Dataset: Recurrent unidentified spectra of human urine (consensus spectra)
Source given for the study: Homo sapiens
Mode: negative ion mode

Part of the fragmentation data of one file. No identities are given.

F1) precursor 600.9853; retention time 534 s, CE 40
79.957|4 107.050|10 187.007|82 333.012|100 361.113|66 412.969|5 441.069|37

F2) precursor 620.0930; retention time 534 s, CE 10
249.007|100 250.010|6 370.077|4

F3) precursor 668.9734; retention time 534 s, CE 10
187.007|46 188.010|2 230.013|3 397.003|8 458.974|100 600.983|18 668.971|26

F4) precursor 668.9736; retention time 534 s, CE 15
187.007|36 188.010|2 379.017|2 397.004|6 458.974|100 600.983|14

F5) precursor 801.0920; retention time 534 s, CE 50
150.054|22 216.026|15 250.002|100 322.036|19 361.047|95 387.026|24 394.021|11 405.037|61 431.016|16 449.026|11

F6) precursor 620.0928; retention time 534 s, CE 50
79.956|80 80.964|76 139.002|10 150.055|5 154.026|65 169.049|100 170.053|5 194.044|3 247.964|9 249.006|32

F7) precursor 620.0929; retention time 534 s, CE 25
80.964|3 249.006|100 250.010|6

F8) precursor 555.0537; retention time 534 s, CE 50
82.028|9 93.033|5 149.047|10 150.055|38 161.985|9 172.036|13 194.044|10 198.016|32 216.026|100 217.030|6

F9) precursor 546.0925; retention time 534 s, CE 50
79.956|33 80.964|45 113.023|3 124.015|32 139.039|89 140.042|5 145.060|3 203.972|4 218.996|100 219.999|7

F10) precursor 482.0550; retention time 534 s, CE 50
93.033|9 149.047|13 150.055|59 172.037|12 190.047|7 194.045|17 198.016|33 216.027|100 217.030|7 247.964|25

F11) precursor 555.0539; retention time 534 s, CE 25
113.023|2 161.985|9 194.045|7 216.027|71 217.030|4 370.078|2 392.059|100 393.062|12

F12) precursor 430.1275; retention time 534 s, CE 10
253.958|1 368.006|2 392.060|1 430.127|100

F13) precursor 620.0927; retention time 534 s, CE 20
249.006|100 250.010|6 370.077|2

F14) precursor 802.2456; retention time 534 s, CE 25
187.007|100

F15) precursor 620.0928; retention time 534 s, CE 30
79.956|4 80.964|10 169.049|7 194.045|2 249.006|100 250.010|6

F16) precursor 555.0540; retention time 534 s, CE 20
161.985|6 216.027|17 392.059|100 393.062|11

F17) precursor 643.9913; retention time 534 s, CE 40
79.957|9 107.050|10 150.056|13 187.007|82 226.970|22 230.013|22 306.927|8 333.012|19 376.018|100 394.028|25

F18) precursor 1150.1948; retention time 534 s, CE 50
150.053|17 194.043|10 250.001|100 286.001|11 292.011|9 304.011|17 305.990|10 307.022|22 321.053|14 365.043|23

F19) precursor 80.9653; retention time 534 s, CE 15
79.957|34 80.917|1 80.965|100

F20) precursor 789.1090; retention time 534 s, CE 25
118.051|6 144.030|5 187.007|100 375.130|43 376.134|37 377.135|10 412.969|4 413.077|35 493.034|7 601.091|93

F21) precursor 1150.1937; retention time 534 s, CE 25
194.043|6 292.011|10 304.011|11 370.076|9 408.023|20 427.044|100 428.047|10 603.076|54 604.078|8 779.109|6

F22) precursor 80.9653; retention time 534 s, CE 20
79.957|31 80.917|1 80.965|100

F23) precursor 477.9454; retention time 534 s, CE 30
107.050|2 187.007|100 188.011|6 245.940|2 274.041|10 318.031|6 351.984|6 353.998|3

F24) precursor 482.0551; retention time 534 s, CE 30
113.023|7 150.055|5 161.986|10 194.045|21 216.027|100 217.030|6 218.995|4 247.964|15 392.059|34 393.063|4

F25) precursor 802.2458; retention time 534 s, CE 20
187.007|100

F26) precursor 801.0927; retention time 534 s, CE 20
194.044|3 344.004|3 370.077|8 392.058|3 449.026|100 450.030|12 504.006|3 625.059|29 626.062|5 801.092|3

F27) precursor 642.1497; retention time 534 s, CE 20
187.007|3 230.013|100

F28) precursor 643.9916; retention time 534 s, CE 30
150.056|4 187.007|100 230.013|43 333.012|12 376.018|69 394.028|21 412.969|21 455.974|47 484.075|19 564.032|12

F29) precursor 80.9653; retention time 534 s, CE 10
79.957|33 80.917|1 80.965|100 81.034|1

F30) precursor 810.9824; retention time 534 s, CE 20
187.007|37 397.004|8 412.969|11 521.026|73 600.983|100

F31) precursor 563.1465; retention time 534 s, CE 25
187.007|100

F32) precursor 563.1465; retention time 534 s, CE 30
107.050|3 187.007|100

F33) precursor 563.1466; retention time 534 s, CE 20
187.007|100

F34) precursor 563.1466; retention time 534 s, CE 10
187.007|100

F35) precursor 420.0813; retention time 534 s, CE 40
79.957|9 80.965|3 107.050|24 187.007|100 231.993|2 242.965|2

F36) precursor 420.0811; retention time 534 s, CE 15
187.007|100

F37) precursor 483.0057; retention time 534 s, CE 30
96.960|5 187.007|25 193.051|100 229.018|4 273.008|68 403.047|3

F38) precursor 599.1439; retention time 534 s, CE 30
107.050|2 187.007|100

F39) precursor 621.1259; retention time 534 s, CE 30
187.007|100 328.047|11

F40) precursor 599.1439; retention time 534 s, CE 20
187.007|100

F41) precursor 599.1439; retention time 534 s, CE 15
187.007|100

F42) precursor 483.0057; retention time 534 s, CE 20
187.007|11 193.051|10 273.008|100 403.047|10 483.004|3

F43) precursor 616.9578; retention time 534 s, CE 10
187.007|34 188.010|3 189.003|4 428.941|8 457.042|9 536.999|100 616.955|21

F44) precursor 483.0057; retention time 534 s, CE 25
96.960|3 187.007|19 193.051|44 229.018|3 273.008|100 403.047|7

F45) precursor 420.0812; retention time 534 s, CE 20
187.007|100

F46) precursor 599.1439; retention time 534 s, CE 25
187.007|100

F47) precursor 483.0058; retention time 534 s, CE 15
187.007|9 193.051|2 273.008|100 403.047|10 483.004|20

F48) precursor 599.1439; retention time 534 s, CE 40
79.957|4 107.050|12 187.007|100

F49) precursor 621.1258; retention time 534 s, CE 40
107.050|4 187.007|100

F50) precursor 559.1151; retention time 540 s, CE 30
107.050|3 187.007|100

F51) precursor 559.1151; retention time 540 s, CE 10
187.007|100

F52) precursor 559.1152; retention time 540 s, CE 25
107.050|2 187.007|100

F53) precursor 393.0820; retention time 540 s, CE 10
175.025|1 187.007|5 188.011|3 273.008|1 312.980|1 393.081|100

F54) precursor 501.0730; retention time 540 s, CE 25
187.007|100

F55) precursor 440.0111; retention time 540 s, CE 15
187.007|18 230.013|100 440.009|26

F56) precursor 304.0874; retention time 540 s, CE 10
174.956|2 304.086|100

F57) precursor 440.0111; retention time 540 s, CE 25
150.056|3 187.007|20 230.013|100

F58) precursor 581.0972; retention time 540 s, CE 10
187.007|81 393.081|4 581.095|100

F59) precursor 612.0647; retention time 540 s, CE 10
218.996|59 220.000|3 370.077|27 371.081|3 392.060|4 436.031|3 612.064|100

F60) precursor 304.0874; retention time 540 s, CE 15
174.956|3 304.086|100
